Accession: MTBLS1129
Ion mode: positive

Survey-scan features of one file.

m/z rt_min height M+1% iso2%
271.154 6.38 1.0e4 - -
110.008 6.38 8.7e3 - -
123.040 6.38 7.4e3 - -
547.235 6.38 6.6e3 22 -
128.019 6.38 4.3e3 - -
272.936 6.38 4.1e3 - -
227.127 6.38 3.1e3 - -
198.941 6.38 3.0e3 - -
214.918 6.39 2.2e4 - -
408.293 6.39 1.7e4 25 8
317.209 6.39 1.3e4 - -
605.550 6.39 5.0e3 - -
272.933 6.39 4.0e3 - -
158.961 6.39 3.3e3 - -
147.035 6.39 3.2e3 - -
377.209 6.39 3.0e3 - -
139.018 6.39 2.8e3 - -
231.907 6.39 2.7e3 - -
97.992 6.39 2.1e4 - -
130.966 6.39 7.4e3 - -
112.978 6.39 7.3e3 - -
430.275 6.39 5.6e3 25 -
239.969 6.39 4.8e3 - -
156.041 6.39 4.6e3 - -
225.911 6.39 3.8e3 - -
185.117 6.39 3.4e3 - -
232.927 6.39 3.4e3 - -
184.984 6.39 3.0e3 - -
73.531 6.39 2.9e3 - -
229.142 6.39 2.8e3 - -
158.027 6.40 1.7e4 - -
84.960 6.40 1.6e4 - -
143.996 6.40 8.9e3 - -
167.012 6.40 8.2e3 - -
507.297 6.40 6.9e3 22 -
99.513 6.40 4.2e3 - -
185.114 6.40 3.7e3 - -
82.014 6.40 3.2e3 - -
124.086 6.40 2.5e4 - -
303.231 6.40 6.0e3 - -
327.250 6.40 3.4e3 - -
134.116 6.41 3.0e3 - -
507.800 6.42 3.4e3 45 -
572.368 6.42 5.8e3 31 -
587.159 6.42 3.8e3 - -
782.563 6.42 3.7e3 45 -
564.262 6.43 4.2e3 - -
287.610 6.43 4.2e3 - -
316.232 6.43 3.8e3 - -
293.621 6.43 3.5e3 - -
594.351 6.43 3.3e3 - -
603.231 6.43 2.8e3 - -
629.314 6.43 1.8e4 22 -
470.384 6.43 1.3e4 - -
278.604 6.43 1.1e4 - -
581.252 6.43 7.0e3 23 -
586.238 6.43 6.3e3 - -
516.240 6.43 3.4e3 37 -
648.214 6.43 2.9e3 47 -
518.760 6.44 1.8e4 9 -
510.268 6.44 1.2e4 64 -
301.609 6.44 1.0e4 33 -
284.330 6.44 1.0e4 - -
252.646 6.44 6.5e3 - -
475.422 6.44 5.5e3 - -
527.245 6.44 4.4e3 41 -
269.616 6.44 3.8e3 - -
548.278 6.44 3.3e3 - -
487.730 6.44 2.7e3 - -
757.908 6.44 1.5e4 73 -
536.230 6.44 1.4e4 34 45
981.584 6.44 1.4e4 51 22
502.520 6.44 1.3e4 - -
539.279 6.44 1.2e4 55 -
491.796 6.44 1.2e4 - -
462.518 6.44 1.1e4 - -
252.643 6.44 6.9e3 28 -
936.501 6.44 5.1e3 46 -
261.630 6.44 4.9e3 - -
954.508 6.44 4.9e3 - -
366.173 6.44 4.6e3 38 -
749.916 6.44 3.9e3 - -
998.057 6.44 3.8e3 - -
501.276 6.44 3.5e3 - -
368.351 6.44 3.4e3 - -
269.136 6.44 3.2e3 - -
525.740 6.44 3.0e3 - -
481.930 6.45 1.7e4 - -
778.928 6.45 1.2e4 77 -
419.255 6.45 8.2e3 - -
265.253 6.45 4.2e3 - -
512.316 6.45 2.2e4 65 -
422.301 6.45 1.1e4 23 -
531.292 6.45 6.5e3 47 -
489.777 6.45 5.4e3 - -
508.754 6.45 5.0e3 - -
397.271 6.45 4.1e3 - -
435.220 6.46 7.2e3 - -
529.293 6.46 5.9e3 50 -
791.968 6.46 4.3e3 82 -
498.783 6.46 4.3e3 - -
917.596 6.46 1.4e4 46 -
239.636 6.46 1.3e4 - -
757.921 6.46 1.3e4 43 -
470.289 6.46 1.0e4 62 -
977.062 6.46 3.6e3 - -
184.072 6.47 1.8e4 - -
497.248 6.47 1.4e4 48 -
533.842 6.47 1.2e4 35 -
373.872 6.47 7.4e3 60 -
280.959 6.47 6.1e3 - -
288.638 6.47 3.7e3 - -
912.498 6.47 3.6e3 - -
750.443 6.47 3.6e3 - -
894.489 6.47 3.6e3 49 -
159.947 6.47 3.1e3 - -
387.195 6.47 3.0e3 44 -
802.002 6.47 1.6e4 87 -
500.801 6.47 1.2e4 37 -
533.345 6.47 9.8e3 43 -
770.967 6.47 7.4e3 92 -
939.567 6.47 6.4e3 58 36
240.099 6.47 6.0e3 - -
290.640 6.47 5.9e3 37 -
271.650 6.47 5.6e3 - -
982.610 6.47 4.9e3 - -
542.828 6.47 4.7e3 42 -
715.892 6.47 4.7e3 60 -
290.144 6.47 4.6e3 - -
738.941 6.47 4.5e3 82 -
492.813 6.47 4.1e3 - -
805.003 6.47 3.6e3 98 -
956.055 6.47 3.4e3 - -
794.015 6.47 3.1e3 114 -
280.081 6.47 2.8e3 - -
284.296 6.48 2.2e4 17 -
717.945 6.48 1.9e4 82 -
289.651 6.48 1.7e4 - -
439.939 6.48 1.5e4 - -
364.260 6.48 1.4e4 18 -
526.887 6.48 1.3e4 - -
875.589 6.48 1.2e4 46 17
736.914 6.48 1.2e4 76 -
426.570 6.48 1.0e4 - -
528.362 6.48 9.2e3 - -
518.773 6.48 9.1e3 17 -
282.652 6.48 9.0e3 31 -
477.777 6.48 8.5e3 - -
759.972 6.48 7.1e3 43 -
770.956 6.48 7.0e3 97 -
552.317 6.48 6.5e3 74 -
395.255 6.48 5.9e3 23 -
550.315 6.48 5.8e3 52 -
998.085 6.48 4.3e3 39 -
499.530 6.48 4.1e3 - -
990.105 6.48 3.6e3 47 -
709.958 6.48 3.6e3 86 -
506.788 6.48 3.4e3 47 -
810.443 6.48 3.0e3 80 -
372.347 6.48 2.9e3 - -
456.218 6.48 2.3e4 - -
417.236 6.48 2.0e4 18 -
474.230 6.48 1.5e4 - -
508.285 6.48 1.1e4 43 -
510.286 6.48 8.7e3 64 -
251.152 6.48 8.4e3 - -
482.587 6.48 8.1e3 - -
257.601 6.48 6.2e3 - -
507.288 6.48 5.8e3 - -
509.287 6.48 5.5e3 39 -
449.782 6.48 5.2e3 - -
897.556 6.48 4.7e3 55 -
460.500 6.48 4.3e3 - -
240.622 6.48 3.6e3 - -
694.888 6.48 3.2e3 85 -
836.500 6.48 3.1e3 99 -
345.167 6.48 3.0e3 - -
230.638 6.49 7.8e3 39 -
590.328 6.49 7.2e3 49 27
476.746 6.49 6.6e3 - -
451.213 6.49 5.5e3 - -
870.496 6.49 4.9e3 36 -
728.931 6.49 4.4e3 98 -
468.762 6.49 3.2e3 50 -
415.192 6.49 3.1e3 - -
583.810 6.49 3.0e3 44 -
487.746 6.49 2.7e3 - -
506.277 6.49 8.6e3 - -
494.219 6.49 7.9e3 32 -
247.630 6.49 7.2e3 - -
628.289 6.49 2.7e3 - -
331.619 6.50 3.5e3 - -
530.323 6.50 8.8e3 - -
645.277 6.50 3.5e3 - -
321.211 6.51 1.1e4 - -
198.941 6.51 1.1e4 - -
151.034 6.51 6.9e3 - -
255.945 6.51 5.4e3 - -
327.289 6.52 5.7e3 22 -
400.304 6.52 4.5e3 24 -
